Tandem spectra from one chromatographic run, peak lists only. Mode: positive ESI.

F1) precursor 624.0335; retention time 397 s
622.0292		999
540.0054		147
477.9890		55
558.0152		49

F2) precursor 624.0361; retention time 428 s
622.0312		999
540.0076		111
477.9883		55
558.0164		46

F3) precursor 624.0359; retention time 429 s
622.0313		999
540.0072		142
558.0185		55
477.9897		53

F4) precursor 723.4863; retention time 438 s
723.4862		999
184.0735		401
658.0203		141
622.0342		139
436.1400		129
493.2157		129
577.3653		129
125.0056		126
688.4697		126
150.9272		124
635.9149		120
463.0685		116
173.0018		111
339.2250		111
372.8932		111
581.3652		111
235.1557		109
440.1684		105

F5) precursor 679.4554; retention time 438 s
679.4592		999
184.0687		80
499.3322		73
522.9801		64
622.0328		62
321.0876		61
384.0005		59
239.1583		58
542.0569		57
393.8635		56
486.9621		56
125.0012		52
350.0198		52
244.9424		49
409.1804		49
437.2338		49
595.6947		49
639.3523		49

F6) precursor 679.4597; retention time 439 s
679.4561		999
184.0728		140
104.1073		86
290.1531		86
167.9411		83
370.9430		81
125.0923		80
622.0413		75
639.0798		75
383.1621		74
507.4941		74
128.9479		72
149.1013		72
402.0335		72
351.2865		71
158.9602		69
215.9763		68
507.3866		68

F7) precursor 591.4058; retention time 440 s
591.4081		999
184.0707		271
149.0235		77
325.3988		74
162.9215		64
388.8394		62
162.9494		61
211.0935		57
549.2526		56
346.1985		55
208.8959		54
255.9933		54
104.1094		52
438.0326		52
575.7494		52
368.8301		51
272.0175		50
349.2379		50

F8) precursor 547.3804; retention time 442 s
547.3814		999
139.9956		104
292.8613		104
149.0576		96
418.2880		96
433.2793		92
338.2570		90
121.0695		89
477.2276		86
305.2123		82
331.9982		82
411.9705		79
411.3608		78
530.8370		78
500.2527		75
158.9853		72
324.0827		72
172.9112		70

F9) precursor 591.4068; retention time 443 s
184.0730		999
591.4097		866
287.9471		138
361.2332		138
478.0002		129
502.2533		122
464.1823		118
270.9158		110
349.1599		110
232.9328		103
193.0514		101
215.0035		101
45.9659		99
303.2299		99
467.1541		99
476.2223		99
110.0357		97
196.1107		97

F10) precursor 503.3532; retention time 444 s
503.3560		999
184.0703		124
341.1075		90
199.0481		85
129.1085		80
482.2479		79
160.9286		78
389.2597		78
133.0640		72
303.2027		71
398.0969		68
221.8864		67
242.9681		64
332.0165		63
429.9979		63
400.8495		62
480.7936		61
178.8896		57

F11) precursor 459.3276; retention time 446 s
459.3278		999
133.0640		96
291.0715		94
403.2238		91
289.9466		82
123.0816		78
114.0062		77
224.9414		75
410.2034		72
411.3086		69
167.0655		68
244.9545		66
298.9862		66
292.8343		65
284.1237		60
341.8909		60
353.2104		59
74.0660		57

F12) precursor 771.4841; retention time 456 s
771.4853		999
184.0726		192
141.0007		61
104.1116		61
367.1472		51
601.8945		50
622.0419		49
133.1055		46
478.3437		46
210.0196		45
557.4415		44
670.3918		44
622.0138		41
178.1133		41
722.9846		41
324.0939		40
361.1505		38
571.2418		37

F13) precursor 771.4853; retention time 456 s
771.4860		999
184.0733		121
622.0452		74
247.2054		50
709.1017		39
769.4068		37
409.8404		37
424.2722		36
125.0022		33
375.1135		32
375.2137		32
562.1257		32
636.7977		32
359.1407		32
643.0909		32
700.4264		32
755.5037		32
315.9655		31

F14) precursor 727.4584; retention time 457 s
727.4582		999
184.0732		66
602.0546		43
404.0432		40
711.8814		36
366.2548		34
280.1654		28
134.9230		27
599.5472		27
645.2983		27
253.1450		26
341.1363		26
649.6128		26
363.0852		25
425.2648		25
479.2410		25
479.3314		25
584.8584		25

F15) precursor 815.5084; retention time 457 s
815.5121		999
633.5712		48
771.2296		42
519.0818		38
184.0768		38
394.2068		38
352.2868		37
630.5425		37
648.2338		37
651.8771		35
551.3162		32
518.1934		31
591.8629		31
667.1381		31
127.1485		29
532.1996		28
629.5514		28
684.2092		28

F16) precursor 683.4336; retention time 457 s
683.4329		999
184.0732		85
622.0261		81
639.2736		69
477.2195		68
575.7256		43
492.9836		42
597.3397		41
406.9326		40
463.9850		40
582.0990		39
286.9651		37
472.5031		37
335.0101		37
352.1561		36
361.2256		36
435.2159		36
522.2015		35

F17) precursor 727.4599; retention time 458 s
727.4611		999
184.0735		86
500.2231		27
431.1468		25
196.1056		24
311.2156		24
608.6863		23
287.1547		23
369.0797		23
622.0249		22
618.8331		22
323.0132		21
377.4037		21
668.0037		21
155.1075		20
492.2870		20
553.7736		20
218.9587		20

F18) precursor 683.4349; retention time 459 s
683.4342		999
563.2650		25
492.3885		22
639.3550		22
547.0176		21
121.0654		19
549.2541		19
411.2649		19
419.2257		19
639.2766		19
238.0827		18
295.0085		18
256.1723		18
109.1027		17
184.0690		17
642.1138		17
298.9248		17
611.5670		17

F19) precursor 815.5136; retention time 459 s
815.5132		999
184.0715		220
419.1909		70
185.0769		61
512.8221		56
629.5449		52
473.8767		43
534.2599		42
338.2801		40
553.2071		39
548.3193		39
270.1276		38
643.1531		38
432.1432		37
542.6509		36
611.2274		36
155.0654		35
478.3321		35

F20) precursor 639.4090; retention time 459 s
639.4100		999
184.0755		53
602.0175		30
622.0262		27
343.0707		25
620.1705		25
553.3052		24
459.2357		23
192.9538		22
420.2043		21
124.9969		21
558.4716		21
601.8170		21
540.0125		20
215.0928		20
343.9074		20
419.2114		20
562.0121		20

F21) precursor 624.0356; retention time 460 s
622.0319		999
540.0076		122
558.0182		52
477.9911		49

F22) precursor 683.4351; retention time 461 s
683.4337		999
372.2191		21
597.3248		11
255.1190		10
172.0751		9
176.1087		9
330.8793		9
622.0301		8
492.9670		8
113.0987		8
184.0751		8
195.0701		8
331.1717		8
435.1851		8
554.8417		7
151.0765		7
283.1922		7
636.8896		7

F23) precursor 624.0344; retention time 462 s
622.0308		999
540.0065		125
477.9902		59
558.0162		51

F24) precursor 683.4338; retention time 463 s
683.4349		999
622.0307		19
597.3251		12
391.2049		12
597.3873		10
539.9998		10
393.3825		9
622.9046		9
249.2126		9
557.3013		9
375.2958		9
184.0746		8
626.0826		8
262.0960		8
398.3917		8
518.1588		8
492.9055		8
643.9960		8

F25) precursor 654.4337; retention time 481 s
184.0729		999
183.9640		128
622.0219		118
185.0762		109
186.0782		101
406.8487		92
282.2917		81
294.1094		76
171.0973		73
592.3332		71
444.1103		70
167.0475		69
292.0992		69
230.8963		67
197.0484		66
214.0679		66
340.1599		66
571.2557		66

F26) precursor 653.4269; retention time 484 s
184.0735		999
653.4222		455
185.0763		194
186.0923		141
133.0690		124
532.8538		120
283.2261		118
300.0858		112
391.1164		105
501.1941		105
622.0267		105
382.8285		99
181.0848		93
363.0789		93
496.3494		93
155.1126		89
369.0800		87
500.8333		87

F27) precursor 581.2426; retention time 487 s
393.0878		999
581.2413		771
525.1808		466
346.1748		111
394.1020		106
469.1098		101
355.2163		97
527.1967		87
138.0623		84
151.0179		82
443.1637		80
501.1891		77
505.2204		77
133.0666		73
312.8397		73
231.0797		72
107.0873		71
182.0178		71

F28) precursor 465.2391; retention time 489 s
465.2359		999
463.3037		350
409.1736		279
353.1322		151
272.9280		135
356.8820		133
391.1905		131
389.0482		127
179.0655		115
136.1188		113
203.0610		109
161.0981		107
321.1841		107
162.1023		105
322.8341		105
463.7286		103
228.9833		100
343.3758		100

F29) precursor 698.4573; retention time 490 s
184.0735		999
439.3418		612
622.0510		299
664.4552		246
698.4489		222
440.3395		214
217.1700		179
245.1261		179
527.1440		163
411.3655		160
210.9667		155
528.7902		155
262.9276		144
273.2569		144
251.1325		139
115.0862		136
562.0135		136
455.1714		134

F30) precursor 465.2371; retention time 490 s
465.2364		999
409.1753		164
463.3027		54
309.1207		50
410.1805		43
379.1663		43
399.3050		27
146.0744		25
331.2054		23
380.1647		23
346.3099		22
255.8280		22
391.1783		22
411.1877		22
177.0921		21
244.9700		21
224.9444		20
227.0536		20

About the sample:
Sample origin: Homo sapiens
Mass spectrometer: maXis
Sample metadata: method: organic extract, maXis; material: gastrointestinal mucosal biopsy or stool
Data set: Human dataset
Tags: Human, Gastrointestinal tract
Accession: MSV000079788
